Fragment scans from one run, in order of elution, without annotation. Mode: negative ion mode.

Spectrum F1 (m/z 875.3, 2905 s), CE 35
60-100%: [727.8, 828.8]
5-25%: [625.7, 668.1, 710.1, 727.2, 828.1]

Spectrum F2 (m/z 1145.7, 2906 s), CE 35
60-100%: [1041.2]
25-60%: [1081.4]
5-25%: [547.8, 1097.5, 1098.4, 1099.4, 1107.6, 1127.8, 1131.4]
0-5%: [856.9]

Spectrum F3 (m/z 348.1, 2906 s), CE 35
60-100%: [207.0, 304.0]
25-60%: [290.9]
5-25%: [305.1]
0-5%: [208.0, 278.8]

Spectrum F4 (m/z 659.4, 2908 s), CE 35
60-100%: [599.3]
25-60%: [600.3]
0-5%: [590.1]

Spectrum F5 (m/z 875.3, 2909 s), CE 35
60-100%: [727.8, 828.7]
5-25%: [668.1, 709.9]
0-5%: [625.9]

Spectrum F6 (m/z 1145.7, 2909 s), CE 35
60-100%: [1041.4]
25-60%: [1081.3, 1099.2]
5-25%: [791.6, 857.4, 873.1, 1040.4, 1098.5, 1125.5, 1126.9]

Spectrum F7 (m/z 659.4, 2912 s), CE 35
60-100%: [599.3]
25-60%: [600.3]
0-5%: [589.8]

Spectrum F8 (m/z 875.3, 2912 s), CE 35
60-100%: [727.8, 828.7]
5-25%: [668.1, 710.0]
0-5%: [625.5]

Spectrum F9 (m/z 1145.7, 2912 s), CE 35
60-100%: [1041.2]
25-60%: [1098.8]
5-25%: [725.3, 857.2, 936.3, 991.2, 1081.5, 1097.7, 1099.6]
0-5%: [1065.0]

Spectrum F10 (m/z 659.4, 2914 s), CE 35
60-100%: [599.3]
25-60%: [600.4]
0-5%: [589.9, 613.2, 614.5]

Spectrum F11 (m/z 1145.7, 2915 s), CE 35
60-100%: [1041.3]
25-60%: [1098.5]
5-25%: [604.7, 1051.6, 1081.3, 1097.2, 1099.3]
0-5%: [530.7, 855.0, 1127.9]

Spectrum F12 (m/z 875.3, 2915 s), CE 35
60-100%: [727.8, 828.8]
5-25%: [668.1, 710.0, 727.2]
0-5%: [625.8, 827.6]

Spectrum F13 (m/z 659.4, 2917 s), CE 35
60-100%: [599.4]
25-60%: [600.3]
0-5%: [589.9, 615.2]

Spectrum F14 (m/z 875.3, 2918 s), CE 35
60-100%: [727.8, 828.8]
25-60%: [710.0]
5-25%: [668.2, 828.0]
0-5%: [625.7]

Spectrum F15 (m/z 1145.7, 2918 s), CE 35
60-100%: [1041.2]
25-60%: [1098.9]
5-25%: [528.6, 857.4, 1047.3, 1051.0, 1081.4, 1083.7, 1097.8, 1128.8]

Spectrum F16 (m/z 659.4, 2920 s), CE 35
60-100%: [599.3]
25-60%: [600.4]
0-5%: [589.9]

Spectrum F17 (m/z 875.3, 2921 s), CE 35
60-100%: [727.8, 828.7]
5-25%: [668.0, 710.0]
0-5%: [625.9]

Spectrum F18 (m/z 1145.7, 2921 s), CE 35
60-100%: [1041.0]
25-60%: [1041.7, 1081.6, 1098.6, 1099.3]
5-25%: [857.1, 1061.8, 1091.7, 1097.9, 1116.4]

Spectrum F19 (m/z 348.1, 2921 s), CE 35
60-100%: [207.0, 304.0]
25-60%: [291.0]
5-25%: [305.0]
0-5%: [208.0, 278.9]

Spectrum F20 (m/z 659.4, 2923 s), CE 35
60-100%: [599.2]
25-60%: [600.3]
0-5%: [589.9, 613.2]

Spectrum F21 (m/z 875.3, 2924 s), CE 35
60-100%: [728.0, 828.9]
25-60%: [710.0]
5-25%: [625.7, 668.3, 727.4, 828.0]

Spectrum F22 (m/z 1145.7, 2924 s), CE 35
60-100%: [1041.4]
5-25%: [1007.0, 1008.3, 1081.1, 1082.8, 1095.7, 1098.0, 1098.7, 1099.3, 1104.3]

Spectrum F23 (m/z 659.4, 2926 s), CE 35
60-100%: [599.3]
25-60%: [600.3]
0-5%: [589.9, 613.4]

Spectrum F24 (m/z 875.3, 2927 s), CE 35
60-100%: [727.9, 828.7]
5-25%: [668.1, 710.1]
0-5%: [625.7]

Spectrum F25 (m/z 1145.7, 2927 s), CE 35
60-100%: [1041.2]
25-60%: [1081.6]
5-25%: [755.3, 1007.4, 1097.1, 1097.9, 1098.6, 1099.3, 1108.4, 1124.9]

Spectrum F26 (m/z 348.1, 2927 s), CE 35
60-100%: [207.0, 304.0]
25-60%: [290.8]
5-25%: [305.1]
0-5%: [208.0, 278.9]

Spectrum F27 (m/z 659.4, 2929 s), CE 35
60-100%: [599.3]
25-60%: [600.3]
0-5%: [589.9, 613.1]

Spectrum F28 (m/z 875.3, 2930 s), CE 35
60-100%: [727.8, 828.7]
25-60%: [710.0]
5-25%: [668.2, 727.2]
0-5%: [625.9]

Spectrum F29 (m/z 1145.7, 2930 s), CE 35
60-100%: [1041.3]
25-60%: [1081.3, 1098.5, 1099.2]
5-25%: [764.8, 1085.6, 1101.4, 1105.2, 1112.4, 1114.3]

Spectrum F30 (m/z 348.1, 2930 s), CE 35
60-100%: [207.0, 304.0]
25-60%: [290.9]
5-25%: [305.1]
0-5%: [208.1, 278.9]

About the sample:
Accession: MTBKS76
